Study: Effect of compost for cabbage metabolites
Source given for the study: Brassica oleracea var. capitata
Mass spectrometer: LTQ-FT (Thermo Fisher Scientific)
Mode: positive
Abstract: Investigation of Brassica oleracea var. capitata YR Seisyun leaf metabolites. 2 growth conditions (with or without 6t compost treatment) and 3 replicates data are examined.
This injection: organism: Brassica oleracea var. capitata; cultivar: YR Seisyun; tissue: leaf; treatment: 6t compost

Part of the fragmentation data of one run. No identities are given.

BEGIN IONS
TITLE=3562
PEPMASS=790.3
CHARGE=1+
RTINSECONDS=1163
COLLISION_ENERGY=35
467.5 36
641.0 70
642.1 74
668.0 68
700.3 39
711.7 55
746.4 93
748.9 35
757.1 100
771.9 62
END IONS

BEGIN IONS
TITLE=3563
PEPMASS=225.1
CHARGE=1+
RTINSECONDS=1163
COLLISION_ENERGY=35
207.1 100
END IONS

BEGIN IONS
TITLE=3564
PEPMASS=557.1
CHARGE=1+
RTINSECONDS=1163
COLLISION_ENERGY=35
162.2 4
410.0 27
411.0 100
END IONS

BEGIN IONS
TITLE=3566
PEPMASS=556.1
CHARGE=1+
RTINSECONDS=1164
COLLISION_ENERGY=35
162.1 3
410.0 100
END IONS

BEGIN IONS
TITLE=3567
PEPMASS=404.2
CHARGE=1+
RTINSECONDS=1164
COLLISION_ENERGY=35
207.2 27
225.1 100
265.5 22
331.8 70
340.8 42
360.1 28
378.1 25
379.7 41
387.4 30
389.5 25
END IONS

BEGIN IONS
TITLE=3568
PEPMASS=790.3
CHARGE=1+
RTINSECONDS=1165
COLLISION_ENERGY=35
240.1 60
527.1 49
529.4 34
572.9 35
585.4 50
653.4 46
656.6 38
715.3 100
772.2 68
773.2 57
END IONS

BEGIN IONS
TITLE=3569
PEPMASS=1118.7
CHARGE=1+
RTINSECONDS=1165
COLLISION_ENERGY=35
622.5 17
648.5 45
668.2 11
956.2 62
962.7 53
1051.6 19
1056.6 100
END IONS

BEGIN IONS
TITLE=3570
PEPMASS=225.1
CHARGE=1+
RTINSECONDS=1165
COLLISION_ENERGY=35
207.0 100
END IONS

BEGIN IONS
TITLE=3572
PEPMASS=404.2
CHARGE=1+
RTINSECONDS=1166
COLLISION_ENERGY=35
144.1 18
200.9 14
207.1 57
225.1 100
249.0 10
346.5 24
361.2 28
372.3 11
386.0 58
387.7 25
END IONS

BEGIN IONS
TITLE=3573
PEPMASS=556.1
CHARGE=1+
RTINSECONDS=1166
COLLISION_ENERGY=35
162.0 6
410.0 100
538.4 3
539.3 3
543.5 2
END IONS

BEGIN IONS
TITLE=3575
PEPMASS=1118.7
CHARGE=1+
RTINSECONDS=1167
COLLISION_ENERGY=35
472.3 15
858.7 37
955.1 100
1058.6 43
1091.8 97
END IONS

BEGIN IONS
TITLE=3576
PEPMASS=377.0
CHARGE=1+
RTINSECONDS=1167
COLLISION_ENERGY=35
308.0 32
309.0 100
END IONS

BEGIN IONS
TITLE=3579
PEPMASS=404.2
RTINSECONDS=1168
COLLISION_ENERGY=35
175.2 3
180.2 3
207.1 37
225.0 100
241.9 15
END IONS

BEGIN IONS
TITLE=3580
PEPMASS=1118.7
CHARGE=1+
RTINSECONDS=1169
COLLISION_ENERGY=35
806.2 43
1069.4 40
1090.3 100
1100.5 33
END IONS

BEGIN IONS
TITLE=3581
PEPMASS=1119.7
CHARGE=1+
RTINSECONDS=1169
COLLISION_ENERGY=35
665.2 78
814.5 93
911.3 36
956.9 23
1014.7 27
1101.2 100
END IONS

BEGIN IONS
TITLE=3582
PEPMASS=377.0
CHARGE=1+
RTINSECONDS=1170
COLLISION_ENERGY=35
308.0 32
309.0 100
END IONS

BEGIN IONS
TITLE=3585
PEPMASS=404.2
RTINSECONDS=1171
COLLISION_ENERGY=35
175.2 2
207.1 37
225.1 100
242.0 10
END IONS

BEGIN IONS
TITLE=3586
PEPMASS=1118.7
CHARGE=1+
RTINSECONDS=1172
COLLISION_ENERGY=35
339.1 13
811.1 25
855.7 45
955.6 90
1029.2 26
1082.1 100
1086.8 60
1098.4 45
END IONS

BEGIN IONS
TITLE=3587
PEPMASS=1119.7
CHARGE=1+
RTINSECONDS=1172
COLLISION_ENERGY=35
554.3 26
796.5 18
809.0 67
812.5 54
853.8 20
891.5 100
1087.7 92
1102.4 33
END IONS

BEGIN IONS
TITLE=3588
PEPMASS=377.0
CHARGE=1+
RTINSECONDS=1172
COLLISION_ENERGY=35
308.0 31
309.0 100
END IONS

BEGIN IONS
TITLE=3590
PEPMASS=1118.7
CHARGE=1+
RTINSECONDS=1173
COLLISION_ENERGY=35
520.5 37
526.0 14
668.4 61
874.7 36
971.1 28
987.4 22
1082.1 100
END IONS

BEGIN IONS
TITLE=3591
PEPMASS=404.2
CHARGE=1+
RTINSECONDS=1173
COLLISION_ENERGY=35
180.2 6
207.2 32
225.2 100
241.8 9
395.2 5
396.1 2
END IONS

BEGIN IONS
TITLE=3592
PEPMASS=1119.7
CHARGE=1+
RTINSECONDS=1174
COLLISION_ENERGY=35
777.2 20
783.0 100
792.3 30
1004.6 52
1062.8 6
1092.3 13
1101.1 35
END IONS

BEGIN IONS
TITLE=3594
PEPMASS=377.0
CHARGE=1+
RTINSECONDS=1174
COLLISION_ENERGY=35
308.0 31
309.0 100
END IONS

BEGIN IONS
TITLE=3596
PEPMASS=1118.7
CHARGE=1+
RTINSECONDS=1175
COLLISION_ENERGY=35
602.5 13
662.2 94
762.4 48
898.9 83
907.7 100
957.3 71
989.4 90
1009.9 23
1046.6 30
END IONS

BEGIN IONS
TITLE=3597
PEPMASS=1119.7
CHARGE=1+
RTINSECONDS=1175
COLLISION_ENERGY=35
728.8 13
802.4 36
810.5 30
919.0 15
1006.7 37
1055.8 16
1059.9 34
1067.9 15
1092.1 100
1101.4 23
END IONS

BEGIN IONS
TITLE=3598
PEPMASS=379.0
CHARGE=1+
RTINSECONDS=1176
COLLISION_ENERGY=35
310.0 37
311.0 100
END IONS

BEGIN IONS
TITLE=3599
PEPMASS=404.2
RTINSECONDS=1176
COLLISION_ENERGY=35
177.0 10
206.9 10
224.9 100
291.1 13
299.1 14
340.9 9
344.1 16
361.4 10
386.0 10
389.0 14
END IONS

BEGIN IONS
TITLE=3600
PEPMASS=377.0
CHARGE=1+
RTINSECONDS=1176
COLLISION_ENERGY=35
307.9 31
309.0 100
END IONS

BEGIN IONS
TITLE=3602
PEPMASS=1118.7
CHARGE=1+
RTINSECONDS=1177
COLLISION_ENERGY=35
703.5 70
899.1 15
954.3 52
1003.2 100
1022.2 30
1050.5 14
1051.6 39
1056.4 35
1096.2 57
1099.3 35
END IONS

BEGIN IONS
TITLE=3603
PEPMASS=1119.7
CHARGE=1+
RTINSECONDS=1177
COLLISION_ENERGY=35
599.1 36
709.2 71
782.5 23
801.5 92
1007.0 74
1030.7 100
1044.5 79
1082.8 45
1091.5 100
1101.2 67
END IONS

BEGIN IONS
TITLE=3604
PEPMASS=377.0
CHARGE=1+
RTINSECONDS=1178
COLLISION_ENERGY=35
308.0 33
309.0 100
END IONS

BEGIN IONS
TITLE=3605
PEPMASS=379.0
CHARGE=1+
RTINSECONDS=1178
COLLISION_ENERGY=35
310.0 34
311.0 100
END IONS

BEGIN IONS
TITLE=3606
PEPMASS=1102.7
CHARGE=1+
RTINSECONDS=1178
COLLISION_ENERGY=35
485.3 25
486.3 14
647.3 26
648.3 20
665.2 100
666.3 57
892.5 10
1044.5 15
1083.6 27
1084.5 30
END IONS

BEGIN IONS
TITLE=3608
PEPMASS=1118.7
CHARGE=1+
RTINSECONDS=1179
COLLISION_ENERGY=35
360.3 8
515.2 8
634.5 30
838.2 100
840.3 98
966.7 15
987.5 18
1091.9 40
END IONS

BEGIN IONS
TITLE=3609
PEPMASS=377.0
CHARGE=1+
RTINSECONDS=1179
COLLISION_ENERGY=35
308.0 32
309.0 100
END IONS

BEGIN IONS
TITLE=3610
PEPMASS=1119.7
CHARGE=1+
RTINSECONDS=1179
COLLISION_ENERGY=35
850.6 47
982.0 12
1007.2 68
1055.4 100
END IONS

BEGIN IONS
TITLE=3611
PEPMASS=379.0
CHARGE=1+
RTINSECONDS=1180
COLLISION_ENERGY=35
310.0 33
311.0 100
END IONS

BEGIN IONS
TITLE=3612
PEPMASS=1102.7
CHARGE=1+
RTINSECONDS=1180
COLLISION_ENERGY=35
485.3 26
486.3 23
607.4 14
647.4 21
648.4 29
665.2 95
666.3 100
1044.5 22
1083.7 13
1084.6 47
END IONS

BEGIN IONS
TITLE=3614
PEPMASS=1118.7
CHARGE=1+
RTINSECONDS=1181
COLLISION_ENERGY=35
519.5 100
829.0 66
938.4 15
1041.7 17
1060.1 23
1089.7 28
1101.0 17
END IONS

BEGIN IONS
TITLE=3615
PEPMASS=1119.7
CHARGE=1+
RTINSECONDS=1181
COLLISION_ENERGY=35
367.0 27
796.0 19
885.8 75
894.8 17
929.0 100
986.7 22
1051.6 9
1101.6 26
END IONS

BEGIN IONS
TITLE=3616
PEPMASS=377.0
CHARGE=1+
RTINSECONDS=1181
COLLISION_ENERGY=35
308.0 31
309.0 100
END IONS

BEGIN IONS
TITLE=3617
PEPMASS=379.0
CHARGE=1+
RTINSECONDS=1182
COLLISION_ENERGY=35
310.1 41
311.0 100
END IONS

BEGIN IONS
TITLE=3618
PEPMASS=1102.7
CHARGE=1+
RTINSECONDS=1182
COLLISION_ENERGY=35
485.3 18
486.3 20
647.3 28
648.4 19
665.2 81
666.4 100
892.4 11
1043.6 9
1044.6 20
1084.6 46
END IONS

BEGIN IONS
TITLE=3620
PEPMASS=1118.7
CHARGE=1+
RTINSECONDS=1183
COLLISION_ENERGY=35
833.5 15
928.6 55
969.8 69
1101.2 100
END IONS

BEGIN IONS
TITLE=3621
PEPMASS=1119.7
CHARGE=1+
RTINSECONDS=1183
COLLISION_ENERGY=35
551.5 3
709.5 39
749.5 23
768.8 7
803.1 7
1024.6 47
1088.0 100
1101.1 14
END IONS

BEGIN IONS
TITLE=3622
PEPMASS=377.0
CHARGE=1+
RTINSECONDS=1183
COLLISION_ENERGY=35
308.0 27
309.0 100
END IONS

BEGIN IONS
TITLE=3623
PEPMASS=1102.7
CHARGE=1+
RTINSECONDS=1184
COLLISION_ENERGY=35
485.2 16
486.3 23
607.3 11
647.3 22
648.3 33
665.3 100
666.4 93
892.5 14
1044.6 20
1084.5 49
END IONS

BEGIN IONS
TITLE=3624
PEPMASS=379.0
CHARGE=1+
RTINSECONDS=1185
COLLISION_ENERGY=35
310.0 31
310.9 100
END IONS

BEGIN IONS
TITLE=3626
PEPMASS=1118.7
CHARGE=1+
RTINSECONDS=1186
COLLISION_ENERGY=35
422.2 39
567.4 30
666.2 56
898.4 31
934.0 60
957.4 100
1070.6 25
END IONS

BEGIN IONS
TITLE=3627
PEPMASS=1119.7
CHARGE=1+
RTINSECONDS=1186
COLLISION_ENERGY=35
800.1 55
811.1 63
949.0 41
972.4 21
986.5 22
1058.0 100
1070.0 52
END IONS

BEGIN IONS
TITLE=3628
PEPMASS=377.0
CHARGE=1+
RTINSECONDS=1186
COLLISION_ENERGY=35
308.1 39
309.0 100
END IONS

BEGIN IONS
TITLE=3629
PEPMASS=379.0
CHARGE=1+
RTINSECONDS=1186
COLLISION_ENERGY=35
310.0 35
311.0 100
END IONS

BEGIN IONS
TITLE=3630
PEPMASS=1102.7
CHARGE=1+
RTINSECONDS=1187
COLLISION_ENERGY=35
485.3 23
486.3 30
608.4 13
647.3 29
648.3 35
665.3 100
666.3 94
892.4 20
1044.5 24
1084.5 45
END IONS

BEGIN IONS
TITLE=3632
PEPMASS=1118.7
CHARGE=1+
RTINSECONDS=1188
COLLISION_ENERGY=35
681.5 90
811.1 49
864.3 100
1021.8 76
1056.5 65
END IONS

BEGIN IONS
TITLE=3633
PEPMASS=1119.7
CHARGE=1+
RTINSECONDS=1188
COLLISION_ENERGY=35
708.1 79
762.2 55
797.2 31
866.5 25
895.4 100
912.4 50
920.3 52
1091.6 56
1101.1 17
END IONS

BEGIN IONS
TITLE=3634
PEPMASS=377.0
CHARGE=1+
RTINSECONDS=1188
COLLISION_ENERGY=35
308.0 30
309.0 100
END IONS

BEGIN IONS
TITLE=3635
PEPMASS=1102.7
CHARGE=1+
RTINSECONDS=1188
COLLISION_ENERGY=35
485.3 23
486.3 23
647.2 34
648.4 28
665.2 96
666.3 100
892.4 11
1043.5 12
1044.4 25
1084.6 46
END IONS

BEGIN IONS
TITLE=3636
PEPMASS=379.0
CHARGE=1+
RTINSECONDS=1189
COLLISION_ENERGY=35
310.1 44
311.0 100
END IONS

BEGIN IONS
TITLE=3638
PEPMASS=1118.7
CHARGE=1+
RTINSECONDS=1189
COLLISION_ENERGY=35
516.3 85
925.5 42
955.7 56
1003.6 100
1100.5 30
END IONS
